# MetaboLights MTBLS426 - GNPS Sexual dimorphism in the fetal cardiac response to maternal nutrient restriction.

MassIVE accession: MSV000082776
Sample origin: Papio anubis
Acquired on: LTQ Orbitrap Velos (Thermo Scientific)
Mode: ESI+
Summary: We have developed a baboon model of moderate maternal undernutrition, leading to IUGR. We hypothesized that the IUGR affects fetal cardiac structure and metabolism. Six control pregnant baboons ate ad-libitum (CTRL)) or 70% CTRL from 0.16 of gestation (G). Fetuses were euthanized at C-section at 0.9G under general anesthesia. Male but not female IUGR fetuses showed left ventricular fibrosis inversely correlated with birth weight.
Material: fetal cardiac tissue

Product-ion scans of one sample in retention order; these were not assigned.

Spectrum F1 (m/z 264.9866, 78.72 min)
181.024 [2.69] 207.003 [5.55] 221.993 [8.36] 222.977 [100.00] 223.978 [74.02] 224.979 [29.52] 241.988 [2.00] 247.972 [3.20] 264.987 [71.29]

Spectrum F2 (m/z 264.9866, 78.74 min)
132.141 [8.06] 149.070 [8.86] 180.145 [7.14] 187.159 [8.50] 205.245 [9.93] 207.063 [11.32] 209.144 [8.45] 229.227 [13.22] 247.267 [100.00] 248.144 [8.09]

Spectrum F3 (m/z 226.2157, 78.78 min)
72.082 [11.73] 112.112 [11.52] 152.090 [6.57] 155.130 [14.18] 166.059 [100.00] 168.201 [13.49] 180.186 [34.94] 181.235 [27.39] 184.192 [23.60] 185.105 [19.57]

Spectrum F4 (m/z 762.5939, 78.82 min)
184.008 [100.00] 185.005 [17.94] 186.086 [5.85] 378.256 [9.41] 385.377 [4.89] 621.692 [13.43] 702.782 [3.00] 719.615 [16.32] 744.642 [5.77] 745.749 [7.06]

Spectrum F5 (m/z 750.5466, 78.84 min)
361.330 [24.56] 364.271 [39.11] 365.355 [3.49] 387.357 [16.49] 390.313 [100.00] 392.405 [13.98] 609.631 [14.70] 626.694 [17.61] 707.645 [8.25] 732.673 [20.69]

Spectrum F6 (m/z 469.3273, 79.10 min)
171.090 [19.69] 329.257 [100.00] 330.375 [14.20] 337.359 [9.78] 409.427 [61.47] 410.304 [30.54] 411.356 [19.43] 430.480 [33.89] 452.510 [95.51] 460.523 [28.35]

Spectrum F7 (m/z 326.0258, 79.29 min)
140.112 [9.40] 180.220 [18.18] 183.181 [8.57] 239.175 [7.49] 266.073 [100.00] 267.084 [82.76] 267.986 [16.87] 291.184 [9.53] 308.356 [60.25] 318.351 [10.68]

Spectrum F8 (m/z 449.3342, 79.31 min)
84.993 [26.95] 141.047 [39.75] 142.174 [41.46] 143.083 [17.00] 290.153 [78.86] 291.254 [67.48] 309.375 [22.16] 389.116 [29.79] 391.223 [36.62] 431.453 [100.00]

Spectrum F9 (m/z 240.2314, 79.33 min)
100.129 [23.97] 180.146 [33.37] 181.092 [98.05] 182.027 [100.00] 194.195 [18.66] 196.101 [17.92] 199.087 [8.21] 207.225 [8.91] 222.247 [79.35] 223.174 [22.02]

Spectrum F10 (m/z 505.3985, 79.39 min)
393.171 [11.54] 445.305 [25.10] 446.195 [10.65] 447.341 [29.42] 461.324 [11.56] 469.425 [29.44] 487.510 [100.00] 488.517 [31.05] 489.311 [11.04] 496.995 [27.56]

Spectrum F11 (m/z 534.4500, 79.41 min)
461.454 [24.91] 474.695 [58.98] 475.577 [49.98] 476.402 [51.95] 489.785 [21.58] 499.423 [24.07] 516.543 [100.00] 517.506 [93.99] 526.334 [24.33] 530.837 [33.08]

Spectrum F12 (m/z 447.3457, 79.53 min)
85.054 [23.22] 99.008 [19.67] 141.001 [84.23] 148.927 [8.48] 287.184 [2.20] 289.092 [100.00] 307.138 [34.30] 429.315 [3.94]

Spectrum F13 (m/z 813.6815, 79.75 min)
183.984 [100.00] 184.782 [2.90] 528.295 [3.59] 529.398 [2.81] 673.621 [13.18] 753.760 [8.02] 754.643 [11.31] 755.689 [8.70] 771.595 [13.54] 795.800 [21.61]

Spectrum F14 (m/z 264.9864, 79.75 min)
207.003 [5.26] 221.992 [8.13] 222.977 [100.00] 223.978 [72.36] 224.979 [29.27] 264.986 [45.31]

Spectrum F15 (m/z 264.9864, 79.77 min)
132.080 [26.64] 133.083 [35.62] 134.140 [8.91] 177.133 [11.84] 181.097 [10.51] 207.094 [11.48] 223.159 [8.80] 246.199 [17.00] 247.212 [100.00] 248.114 [10.08]

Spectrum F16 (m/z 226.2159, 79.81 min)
72.051 [36.50] 100.138 [27.44] 121.854 [27.59] 137.086 [19.89] 140.099 [17.88] 166.153 [100.00] 185.039 [12.45] 194.190 [12.38] 198.058 [14.18] 209.247 [15.31]

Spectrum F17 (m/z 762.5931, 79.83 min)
183.981 [100.00] 184.980 [14.33] 185.991 [6.52] 378.238 [5.14] 506.434 [3.26] 621.648 [16.93] 719.607 [14.62] 727.781 [2.78] 744.709 [6.02] 745.786 [7.17]

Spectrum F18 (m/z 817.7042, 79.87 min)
184.038 [100.00] 184.977 [30.86] 185.992 [4.71] 676.706 [8.94] 694.751 [5.56] 757.733 [11.46] 758.596 [43.70] 774.570 [16.48] 799.830 [27.15] 800.701 [9.69]

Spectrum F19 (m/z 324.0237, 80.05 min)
169.197 [22.90] 178.169 [24.11] 179.001 [25.05] 264.153 [42.36] 265.057 [24.91] 266.215 [33.72] 288.249 [32.69] 305.253 [92.68] 306.235 [100.00] 307.254 [19.15]

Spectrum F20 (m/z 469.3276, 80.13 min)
329.191 [100.00] 409.227 [69.94] 410.236 [19.02] 411.389 [13.90] 430.406 [29.74] 439.336 [23.14] 439.963 [30.50] 451.388 [54.64] 452.476 [89.32] 460.887 [30.79]

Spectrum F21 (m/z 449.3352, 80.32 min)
141.142 [37.94] 142.168 [32.25] 289.179 [12.95] 290.338 [55.08] 291.234 [56.84] 308.315 [23.56] 389.438 [31.79] 391.338 [43.87] 408.418 [13.17] 431.503 [100.00]

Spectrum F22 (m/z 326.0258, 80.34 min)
266.158 [100.00] 267.071 [21.08] 268.174 [25.56] 269.129 [28.03] 280.151 [7.93] 284.133 [11.75] 290.364 [8.39] 307.361 [28.59] 308.263 [65.53] 309.367 [40.58]

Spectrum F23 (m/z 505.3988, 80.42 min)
269.339 [8.69] 428.307 [8.45] 431.363 [9.16] 445.520 [30.98] 447.272 [30.40] 469.523 [16.11] 487.526 [100.00] 488.451 [42.65] 496.753 [19.19] 497.481 [17.37]

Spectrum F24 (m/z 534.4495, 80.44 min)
349.158 [13.93] 432.380 [9.98] 471.565 [9.76] 474.546 [24.72] 476.454 [44.21] 491.130 [15.21] 492.236 [23.28] 516.467 [100.00] 517.448 [81.88] 525.993 [13.21]

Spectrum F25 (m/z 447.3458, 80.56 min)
83.104 [2.20] 85.023 [26.73] 99.062 [18.99] 141.022 [82.81] 148.953 [7.27] 289.075 [100.00] 307.160 [38.65] 429.394 [5.64] 431.156 [2.57]

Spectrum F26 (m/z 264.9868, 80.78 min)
181.024 [2.69] 207.003 [5.59] 221.992 [8.98] 222.977 [100.00] 223.978 [73.54] 224.979 [28.00] 247.972 [2.37] 264.987 [70.70]

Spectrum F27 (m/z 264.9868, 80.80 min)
123.006 [13.79] 131.925 [8.43] 133.139 [30.18] 181.060 [15.92] 205.115 [17.94] 206.109 [11.04] 207.005 [21.15] 219.165 [22.12] 223.142 [11.08] 247.267 [100.00]

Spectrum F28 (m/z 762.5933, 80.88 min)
184.047 [100.00] 185.031 [16.59] 186.001 [7.79] 378.463 [6.89] 506.452 [3.51] 621.697 [10.96] 639.829 [4.33] 719.598 [13.04] 744.812 [10.32] 745.722 [8.72]

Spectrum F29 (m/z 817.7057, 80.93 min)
183.985 [100.00] 184.969 [24.93] 185.986 [12.84] 676.674 [21.44] 757.814 [12.19] 758.703 [66.99] 759.709 [6.46] 774.674 [18.26] 799.744 [41.67] 800.721 [8.65]

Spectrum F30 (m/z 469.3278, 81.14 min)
329.286 [100.00] 330.326 [11.90] 338.333 [8.16] 409.314 [59.39] 410.490 [22.76] 411.288 [28.93] 430.514 [18.00] 433.436 [11.72] 451.393 [65.45] 460.920 [9.10]

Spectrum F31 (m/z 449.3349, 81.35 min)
141.085 [25.34] 142.130 [36.67] 290.247 [60.06] 291.222 [45.61] 309.291 [28.03] 389.274 [30.47] 391.200 [43.87] 405.392 [20.13] 419.381 [23.28] 431.448 [100.00]

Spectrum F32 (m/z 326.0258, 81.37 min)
127.083 [10.96] 183.197 [12.74] 265.092 [13.16] 266.169 [100.00] 267.089 [53.42] 268.217 [12.67] 273.115 [11.15] 307.329 [39.04] 308.358 [62.35] 309.324 [51.17]

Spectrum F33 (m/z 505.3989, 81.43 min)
385.304 [9.07] 405.374 [8.15] 445.179 [48.14] 447.137 [32.54] 463.915 [17.00] 469.407 [10.93] 475.709 [13.48] 487.519 [100.00] 488.551 [10.75] 497.103 [37.82]

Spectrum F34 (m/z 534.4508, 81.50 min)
377.418 [10.80] 449.237 [11.04] 452.422 [15.42] 460.486 [10.14] 474.459 [33.01] 475.424 [18.03] 476.560 [24.06] 493.008 [15.36] 516.491 [100.00] 525.545 [18.68]

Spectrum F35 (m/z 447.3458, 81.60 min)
85.064 [27.76] 99.040 [20.73] 141.062 [92.58] 148.946 [7.80] 288.006 [3.78] 289.146 [100.00] 307.210 [42.29] 389.297 [2.48] 429.492 [4.67] 431.232 [2.21]

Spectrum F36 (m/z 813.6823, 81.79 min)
184.009 [100.00] 528.387 [4.51] 673.659 [12.43] 691.674 [3.68] 753.701 [7.65] 754.639 [11.73] 755.747 [6.34] 771.542 [14.92] 795.888 [21.15] 796.778 [2.34]

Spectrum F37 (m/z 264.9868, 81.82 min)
181.023 [2.36] 207.003 [4.06] 221.992 [8.39] 222.976 [100.00] 223.978 [73.39] 224.979 [28.56] 247.972 [2.81] 264.986 [71.09]

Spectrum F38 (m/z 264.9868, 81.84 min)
132.071 [28.20] 133.155 [36.21] 135.082 [5.50] 179.128 [11.51] 181.044 [16.76] 205.108 [13.40] 207.072 [8.25] 219.146 [10.91] 229.226 [10.64] 247.183 [100.00]

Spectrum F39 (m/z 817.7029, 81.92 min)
183.989 [100.00] 185.029 [21.89] 186.097 [8.20] 634.665 [6.21] 676.752 [5.77] 694.645 [6.67] 757.616 [13.04] 758.711 [47.63] 774.572 [11.87] 799.859 [36.96]

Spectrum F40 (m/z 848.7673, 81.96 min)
547.637 [4.89] 549.532 [87.45] 551.606 [27.49] 574.928 [5.97] 575.576 [100.00] 577.581 [77.64] 603.638 [16.81] 789.653 [7.47] 830.833 [4.44] 831.835 [24.82]

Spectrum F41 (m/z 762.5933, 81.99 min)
183.988 [100.00] 184.987 [14.49] 185.992 [9.30] 378.360 [5.74] 621.647 [12.63] 622.582 [3.68] 639.613 [3.41] 719.578 [15.23] 744.733 [7.74] 745.618 [8.40]

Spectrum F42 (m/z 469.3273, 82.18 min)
329.254 [100.00] 330.294 [10.91] 409.385 [39.29] 410.410 [17.64] 411.299 [9.79] 439.848 [10.15] 450.415 [12.56] 451.469 [72.21] 452.452 [56.52] 460.769 [24.88]

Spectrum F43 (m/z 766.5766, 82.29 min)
184.034 [55.91] 493.559 [9.25] 521.706 [3.53] 526.495 [5.11] 625.667 [100.00] 707.644 [75.00] 708.766 [7.03] 723.728 [13.96] 749.158 [4.15] 749.871 [4.55]

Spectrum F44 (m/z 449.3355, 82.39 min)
141.054 [51.32] 142.088 [58.74] 143.148 [20.63] 289.235 [31.69] 290.267 [60.35] 291.176 [82.86] 309.348 [23.77] 389.198 [40.28] 391.212 [69.24] 431.513 [100.00]

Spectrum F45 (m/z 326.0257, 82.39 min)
222.993 [5.41] 223.978 [10.74] 224.979 [76.22] 266.005 [38.40] 266.989 [100.00]

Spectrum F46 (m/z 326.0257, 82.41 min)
169.098 [17.47] 211.060 [8.92] 266.055 [97.56] 267.088 [26.95] 268.192 [22.74] 284.341 [12.74] 289.248 [11.09] 307.296 [23.95] 308.311 [100.00] 309.224 [17.24]

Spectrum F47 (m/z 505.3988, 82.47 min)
311.263 [14.89] 388.248 [16.63] 445.377 [56.74] 446.432 [33.59] 447.294 [64.89] 462.453 [14.69] 477.474 [15.88] 487.464 [100.00] 488.361 [49.44] 496.961 [40.80]

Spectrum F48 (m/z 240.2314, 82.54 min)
86.080 [22.68] 180.144 [55.32] 181.122 [100.00] 181.993 [86.28] 183.230 [11.27] 196.210 [12.67] 198.132 [31.79] 204.243 [16.99] 222.165 [57.96] 223.211 [19.51]

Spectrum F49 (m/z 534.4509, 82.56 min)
446.502 [22.03] 447.469 [19.41] 473.008 [19.46] 474.324 [18.03] 475.269 [29.88] 476.395 [25.32] 490.452 [27.73] 498.983 [24.54] 516.553 [72.07] 517.518 [100.00]

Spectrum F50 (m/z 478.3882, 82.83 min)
297.201 [38.53] 349.400 [22.64] 393.044 [28.34] 396.272 [23.00] 401.223 [21.95] 405.470 [45.80] 418.304 [45.26] 419.324 [80.42] 420.340 [50.88] 461.452 [100.00]

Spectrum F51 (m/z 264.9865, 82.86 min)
207.003 [3.72] 221.992 [8.09] 222.977 [100.00] 223.978 [76.61] 224.979 [29.57] 264.986 [49.15]

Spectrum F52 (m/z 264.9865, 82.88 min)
109.041 [22.96] 132.132 [30.91] 133.124 [17.76] 181.047 [16.50] 205.001 [17.61] 207.058 [15.38] 219.182 [16.00] 223.173 [23.99] 247.284 [100.00] 248.139 [17.43]

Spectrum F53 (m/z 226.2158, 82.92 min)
111.060 [10.25] 123.084 [14.33] 166.011 [100.00] 167.156 [20.48] 179.958 [18.64] 183.218 [8.64] 184.035 [8.28] 184.947 [14.07] 208.199 [88.13] 209.061 [13.06]

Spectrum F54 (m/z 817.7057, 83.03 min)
183.999 [100.00] 185.050 [18.19] 186.149 [6.46] 676.758 [10.25] 757.795 [16.05] 758.687 [46.95] 759.720 [3.88] 774.729 [8.59] 799.807 [29.17] 800.779 [5.80]

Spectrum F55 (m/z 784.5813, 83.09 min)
184.017 [100.00] 185.075 [3.63] 528.406 [3.05] 601.613 [14.26] 724.661 [13.71] 725.712 [79.98] 726.687 [9.24] 741.557 [3.99] 766.860 [5.88] 767.719 [6.75]

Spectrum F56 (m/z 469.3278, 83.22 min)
329.215 [100.00] 330.263 [9.35] 395.415 [6.64] 409.433 [26.92] 410.348 [13.01] 411.251 [15.97] 450.469 [7.81] 451.439 [42.11] 452.497 [67.60] 460.526 [10.65]

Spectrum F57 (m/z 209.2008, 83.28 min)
113.072 [12.06] 121.120 [14.73] 135.115 [21.94] 149.066 [67.09] 151.092 [12.25] 153.024 [30.76] 163.174 [23.97] 167.062 [71.34] 181.138 [14.47] 191.178 [100.00]

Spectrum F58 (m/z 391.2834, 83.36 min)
71.073 [11.19] 113.065 [23.72] 148.980 [100.00] 166.972 [24.38] 261.224 [9.63] 279.147 [89.11] 373.388 [3.93]

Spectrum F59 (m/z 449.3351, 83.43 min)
141.122 [63.62] 142.118 [31.23] 289.251 [49.27] 290.185 [34.74] 291.207 [54.69] 308.341 [16.64] 309.230 [25.15] 389.350 [47.19] 391.390 [51.86] 431.515 [100.00]

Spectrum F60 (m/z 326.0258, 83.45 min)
249.151 [10.90] 263.210 [22.28] 266.071 [100.00] 267.019 [78.61] 271.329 [16.69] 281.152 [11.32] 298.360 [18.58] 307.214 [48.29] 308.323 [65.72] 309.319 [17.86]

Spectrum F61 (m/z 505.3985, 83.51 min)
428.447 [6.77] 445.231 [27.54] 446.291 [10.78] 447.313 [17.72] 461.208 [7.01] 469.475 [12.49] 487.412 [100.00] 488.439 [38.04] 496.155 [8.54] 497.259 [10.93]

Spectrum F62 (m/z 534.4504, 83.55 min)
460.361 [17.57] 474.703 [19.57] 475.424 [34.40] 476.340 [56.79] 477.488 [27.34] 498.596 [30.74] 506.751 [22.13] 516.584 [100.00] 517.504 [83.94] 525.965 [20.25]

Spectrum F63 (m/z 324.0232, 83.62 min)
153.095 [12.37] 179.072 [14.55] 195.061 [12.66] 248.195 [17.03] 264.060 [87.21] 265.090 [40.89] 281.774 [28.08] 288.223 [13.34] 305.367 [31.57] 306.298 [100.00]

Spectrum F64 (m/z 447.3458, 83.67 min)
85.051 [27.59] 99.045 [20.29] 140.070 [2.38] 141.059 [85.30] 148.963 [8.49] 288.047 [6.14] 289.151 [100.00] 307.206 [40.23] 429.446 [4.11]

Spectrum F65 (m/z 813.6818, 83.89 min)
183.991 [100.00] 529.346 [4.69] 673.662 [14.17] 753.805 [9.87] 754.616 [15.61] 755.579 [9.47] 770.546 [4.69] 771.598 [14.98] 795.655 [27.91] 813.692 [29.66]

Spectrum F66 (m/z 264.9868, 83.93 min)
207.003 [3.77] 221.993 [7.68] 222.977 [100.00] 223.978 [68.36] 224.979 [28.08] 247.972 [2.73] 264.986 [70.07]

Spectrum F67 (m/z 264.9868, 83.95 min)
132.178 [32.67] 137.118 [6.69] 179.167 [7.69] 181.165 [17.83] 190.175 [7.09] 205.202 [6.49] 207.264 [10.16] 222.238 [6.73] 223.993 [6.46] 247.211 [100.00]

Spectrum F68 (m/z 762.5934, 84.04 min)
183.985 [100.00] 185.114 [14.18] 186.136 [6.70] 378.386 [7.53] 621.760 [7.26] 702.806 [4.39] 703.633 [3.95] 719.597 [15.83] 744.844 [5.47] 745.743 [7.48]

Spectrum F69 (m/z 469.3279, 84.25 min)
329.183 [100.00] 330.263 [14.19] 409.164 [20.35] 410.261 [10.03] 430.420 [8.84] 439.468 [10.10] 450.816 [21.30] 451.510 [44.49] 452.449 [53.80] 460.739 [16.91]

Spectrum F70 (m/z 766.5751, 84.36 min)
184.015 [49.56] 467.552 [5.67] 495.572 [6.68] 526.569 [4.22] 625.670 [100.00] 706.661 [4.80] 707.621 [81.74] 723.691 [13.56] 748.913 [4.81] 749.701 [4.39]

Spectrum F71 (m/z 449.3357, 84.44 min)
85.101 [22.97] 141.093 [66.70] 142.071 [51.42] 289.279 [35.18] 290.261 [52.00] 291.210 [53.27] 308.215 [35.67] 389.203 [36.82] 391.243 [35.50] 431.473 [100.00]

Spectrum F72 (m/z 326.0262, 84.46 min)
126.060 [12.56] 180.091 [12.03] 181.107 [13.20] 197.179 [13.09] 252.305 [15.45] 266.122 [100.00] 267.095 [52.00] 268.137 [16.04] 307.377 [38.72] 309.357 [50.05]

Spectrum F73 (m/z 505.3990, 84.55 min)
227.068 [12.79] 429.394 [16.00] 431.426 [10.19] 445.439 [45.70] 447.339 [30.18] 463.141 [12.65] 475.495 [13.51] 487.457 [100.00] 488.434 [44.12] 497.025 [48.63]

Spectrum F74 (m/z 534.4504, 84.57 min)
452.433 [11.93] 471.282 [10.60] 474.296 [30.64] 475.513 [25.63] 476.308 [35.94] 490.293 [9.67] 498.552 [10.61] 516.596 [100.00] 517.470 [56.25] 525.557 [10.42]

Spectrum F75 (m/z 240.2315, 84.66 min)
173.000 [12.55] 179.087 [25.90] 180.072 [27.03] 181.051 [94.63] 182.047 [100.00] 183.060 [20.94] 198.125 [13.00] 199.125 [11.28] 222.194 [30.74] 223.192 [51.12]

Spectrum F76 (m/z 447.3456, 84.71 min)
85.076 [26.37] 99.030 [22.06] 141.057 [79.59] 148.938 [7.40] 287.297 [2.13] 289.100 [100.00] 307.192 [37.16] 429.391 [3.71]

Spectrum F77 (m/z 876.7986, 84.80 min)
575.613 [10.89] 576.705 [4.00] 577.581 [100.00] 578.575 [2.38] 579.630 [7.72] 602.598 [2.58] 603.614 [62.74] 605.625 [5.35] 859.862 [14.77]

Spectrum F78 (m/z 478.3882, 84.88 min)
337.288 [22.62] 347.219 [15.43] 393.202 [19.23] 397.242 [24.94] 408.755 [16.86] 418.139 [55.27] 419.296 [46.66] 420.356 [50.88] 460.502 [100.00] 461.433 [81.35]

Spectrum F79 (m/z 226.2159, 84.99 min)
86.011 [20.35] 166.115 [73.49] 167.147 [23.24] 180.209 [14.28] 181.165 [23.80] 184.205 [19.59] 184.987 [33.15] 192.211 [17.50] 198.198 [26.90] 208.187 [100.00]

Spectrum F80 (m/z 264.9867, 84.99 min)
207.003 [3.97] 221.992 [8.02] 222.977 [100.00] 223.978 [72.17] 224.979 [28.22] 264.987 [72.36]

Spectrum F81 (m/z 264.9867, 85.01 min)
132.141 [33.37] 133.166 [31.49] 139.121 [10.00] 168.175 [5.24] 180.988 [6.04] 195.191 [7.90] 205.182 [9.07] 223.176 [8.76] 247.205 [100.00] 248.182 [7.93]

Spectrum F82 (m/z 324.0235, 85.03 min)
177.171 [15.01] 179.035 [14.27] 248.186 [20.91] 250.206 [18.62] 263.217 [20.76] 264.235 [61.52] 265.083 [19.67] 267.085 [14.01] 305.280 [50.49] 306.341 [100.00]

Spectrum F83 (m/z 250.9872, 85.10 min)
99.094 [10.83] 123.121 [10.24] 132.068 [13.07] 134.064 [11.56] 175.013 [14.75] 191.113 [17.81] 193.163 [22.85] 209.140 [13.06] 233.175 [100.00] 234.094 [9.18]

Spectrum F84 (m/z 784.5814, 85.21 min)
184.018 [100.00] 600.630 [4.27] 601.708 [16.00] 643.737 [4.34] 724.688 [16.58] 725.656 [94.34] 726.603 [7.15] 741.724 [2.26] 766.867 [4.62] 767.718 [4.92]

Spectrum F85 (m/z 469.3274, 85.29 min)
329.246 [100.00] 385.335 [10.08] 409.365 [30.68] 410.380 [18.84] 411.352 [10.67] 440.055 [11.81] 450.775 [18.18] 451.457 [52.98] 452.462 [58.14] 460.711 [12.69]

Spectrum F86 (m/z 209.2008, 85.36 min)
148.952 [47.92] 155.140 [6.86] 163.106 [12.02] 165.191 [17.30] 166.084 [9.57] 167.084 [43.41] 167.999 [21.56] 191.233 [100.00] 192.028 [7.86] 193.118 [11.98]

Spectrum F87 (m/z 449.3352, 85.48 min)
85.061 [23.60] 141.064 [18.40] 142.172 [23.28] 290.205 [51.61] 291.239 [39.75] 309.253 [21.40] 389.107 [19.92] 391.230 [34.91] 419.768 [12.61] 431.484 [100.00]

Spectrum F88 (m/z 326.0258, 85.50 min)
132.124 [7.93] 236.172 [8.73] 265.180 [14.97] 266.029 [100.00] 267.058 [22.88] 268.190 [21.12] 289.268 [8.37] 291.299 [7.69] 308.373 [57.67] 309.248 [31.79]

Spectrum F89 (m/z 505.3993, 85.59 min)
445.379 [38.82] 446.421 [12.41] 447.360 [19.95] 448.443 [11.37] 459.485 [13.37] 461.242 [14.17] 463.524 [13.37] 487.446 [100.00] 488.385 [17.48] 497.017 [21.31]

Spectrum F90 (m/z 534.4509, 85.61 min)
307.274 [23.80] 452.476 [17.58] 471.491 [17.57] 474.478 [38.67] 475.429 [16.98] 476.341 [20.97] 493.192 [17.35] 516.547 [100.00] 517.471 [57.96] 525.336 [18.14]

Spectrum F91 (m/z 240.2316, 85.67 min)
180.043 [32.96] 181.033 [67.77] 181.963 [84.28] 194.167 [9.83] 196.137 [7.77] 197.092 [6.78] 208.184 [10.64] 222.131 [100.00] 223.019 [28.91] 235.100 [7.78]

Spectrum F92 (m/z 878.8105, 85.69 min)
577.700 [89.21] 578.671 [35.01] 579.645 [79.93] 597.587 [17.61] 599.607 [10.42] 604.662 [17.04] 605.663 [100.00] 623.655 [10.89] 625.645 [6.37] 861.897 [10.55]

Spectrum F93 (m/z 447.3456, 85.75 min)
85.055 [25.17] 99.040 [19.67] 141.050 [85.89] 148.949 [8.34] 167.082 [2.15] 289.106 [100.00] 307.185 [35.08] 429.417 [3.51]

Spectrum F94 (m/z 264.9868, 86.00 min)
207.003 [3.78] 221.992 [7.57] 222.977 [100.00] 223.978 [72.90] 224.979 [28.86] 247.972 [2.90] 264.987 [71.34]

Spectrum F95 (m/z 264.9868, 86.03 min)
132.131 [53.47] 133.087 [40.94] 163.100 [11.08] 205.118 [11.36] 207.042 [15.41] 208.181 [12.51] 221.166 [12.20] 223.223 [12.32] 229.161 [11.11] 247.242 [100.00]

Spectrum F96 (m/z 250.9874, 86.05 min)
223.977 [17.24] 241.987 [86.38] 250.988 [100.00]

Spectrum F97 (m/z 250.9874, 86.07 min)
123.041 [30.93] 133.110 [18.37] 139.143 [16.16] 165.019 [15.17] 177.170 [15.45] 191.175 [19.54] 209.199 [28.44] 215.168 [20.08] 223.184 [15.95] 233.240 [100.00]

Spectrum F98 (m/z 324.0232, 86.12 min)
222.977 [32.18] 264.003 [38.96] 264.987 [100.00]

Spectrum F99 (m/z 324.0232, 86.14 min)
199.177 [27.78] 239.054 [28.10] 262.267 [35.35] 264.097 [55.57] 265.128 [50.78] 266.173 [40.80] 282.103 [42.36] 305.364 [50.78] 306.346 [100.00] 307.238 [38.53]

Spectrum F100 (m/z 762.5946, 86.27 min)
184.004 [100.00] 185.104 [13.23] 186.119 [6.64] 621.725 [9.78] 638.825 [3.23] 663.558 [4.41] 719.691 [7.12] 726.849 [3.62] 744.823 [9.60] 745.833 [5.36]

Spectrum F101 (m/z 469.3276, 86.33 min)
329.217 [100.00] 330.157 [8.81] 395.406 [7.72] 409.331 [26.77] 410.423 [11.03] 411.267 [6.57] 434.454 [7.31] 439.258 [11.79] 451.386 [45.29] 452.497 [63.07]

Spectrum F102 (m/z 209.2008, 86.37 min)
105.050 [9.38] 109.040 [9.83] 123.133 [18.42] 149.041 [100.00] 151.004 [36.50] 153.175 [12.35] 167.090 [49.95] 182.150 [20.94] 191.992 [12.65] 195.252 [13.10]

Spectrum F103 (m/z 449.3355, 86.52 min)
85.057 [18.48] 141.065 [44.53] 142.040 [38.89] 290.237 [44.68] 291.199 [31.79] 308.112 [24.87] 309.202 [21.36] 389.270 [39.14] 391.140 [41.97] 431.369 [100.00]

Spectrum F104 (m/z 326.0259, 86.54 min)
178.137 [10.36] 194.167 [14.14] 206.883 [19.23] 213.129 [10.18] 264.825 [23.47] 266.065 [95.21] 267.203 [58.20] 282.127 [11.07] 308.372 [100.00] 309.346 [31.47]

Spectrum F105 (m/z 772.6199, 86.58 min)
184.029 [100.00] 504.498 [9.11] 631.703 [28.03] 649.744 [10.54] 712.865 [7.80] 713.778 [9.53] 729.695 [47.14] 730.629 [10.83] 754.952 [9.30] 755.787 [12.38]

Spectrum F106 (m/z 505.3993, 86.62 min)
209.125 [11.65] 420.297 [10.21] 445.299 [33.08] 447.413 [32.93] 459.329 [12.76] 469.522 [11.74] 470.497 [9.88] 487.483 [100.00] 488.539 [19.63] 497.165 [15.78]

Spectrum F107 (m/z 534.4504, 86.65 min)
374.144 [8.15] 429.204 [13.06] 449.050 [12.61] 474.168 [29.30] 475.262 [9.36] 476.001 [8.44] 498.667 [10.99] 516.599 [100.00] 517.542 [53.12] 525.672 [18.26]

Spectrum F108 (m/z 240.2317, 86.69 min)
136.969 [6.65] 156.167 [13.04] 168.212 [11.07] 169.141 [11.07] 180.147 [32.54] 181.059 [100.00] 182.063 [45.46] 195.148 [12.51] 212.097 [9.43] 223.191 [27.32]

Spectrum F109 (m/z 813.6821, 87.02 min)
184.015 [100.00] 528.390 [3.81] 673.656 [12.88] 728.580 [3.97] 753.656 [9.62] 754.689 [19.81] 755.752 [12.05] 756.689 [3.99] 771.505 [13.60] 795.857 [23.40]

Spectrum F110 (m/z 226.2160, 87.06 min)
86.042 [49.98] 94.093 [16.44] 141.167 [19.09] 156.036 [17.03] 163.200 [12.57] 166.139 [86.33] 181.062 [13.49] 197.082 [15.70] 208.107 [100.00] 209.186 [24.34]

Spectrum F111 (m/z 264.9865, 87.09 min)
207.003 [2.76] 221.992 [8.39] 222.976 [100.00] 223.978 [72.95] 224.979 [28.34] 247.241 [2.05] 247.971 [2.13] 264.986 [71.44]

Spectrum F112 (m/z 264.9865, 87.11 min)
132.077 [31.59] 133.137 [20.62] 151.100 [9.40] 159.063 [7.61] 167.093 [14.11] 205.052 [15.56] 206.999 [10.58] 219.178 [11.59] 246.306 [10.41] 247.276 [100.00]

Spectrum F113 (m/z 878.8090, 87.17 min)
576.723 [5.48] 577.607 [90.58] 578.646 [23.30] 579.635 [86.18] 597.581 [14.67] 599.613 [8.04] 604.697 [13.85] 605.643 [100.00] 623.622 [10.11] 861.889 [11.49]

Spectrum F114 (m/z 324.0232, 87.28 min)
179.027 [2.24] 222.976 [44.63] 264.003 [38.65] 264.987 [100.00]

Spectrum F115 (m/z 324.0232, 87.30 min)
83.050 [12.83] 179.054 [12.31] 180.043 [13.12] 193.156 [12.87] 205.088 [17.22] 264.081 [76.07] 265.067 [36.25] 282.063 [21.12] 305.264 [30.52] 306.239 [100.00]

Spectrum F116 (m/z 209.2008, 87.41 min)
125.009 [3.06] 135.147 [3.65] 149.139 [32.10] 149.867 [3.77] 166.002 [6.73] 167.058 [10.71] 168.001 [11.54] 179.184 [4.03] 182.219 [16.26] 191.193 [100.00]

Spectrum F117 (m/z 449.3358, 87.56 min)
99.130 [19.62] 141.180 [70.51] 142.148 [22.29] 289.126 [18.53] 290.176 [57.81] 291.205 [35.94] 389.366 [58.45] 391.262 [40.62] 414.407 [23.97] 431.460 [100.00]

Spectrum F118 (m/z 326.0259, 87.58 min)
137.145 [17.04] 181.969 [16.11] 199.090 [7.29] 244.209 [7.50] 266.090 [100.00] 267.073 [27.61] 268.088 [18.55] 270.237 [8.14] 290.143 [9.17] 308.362 [52.98]
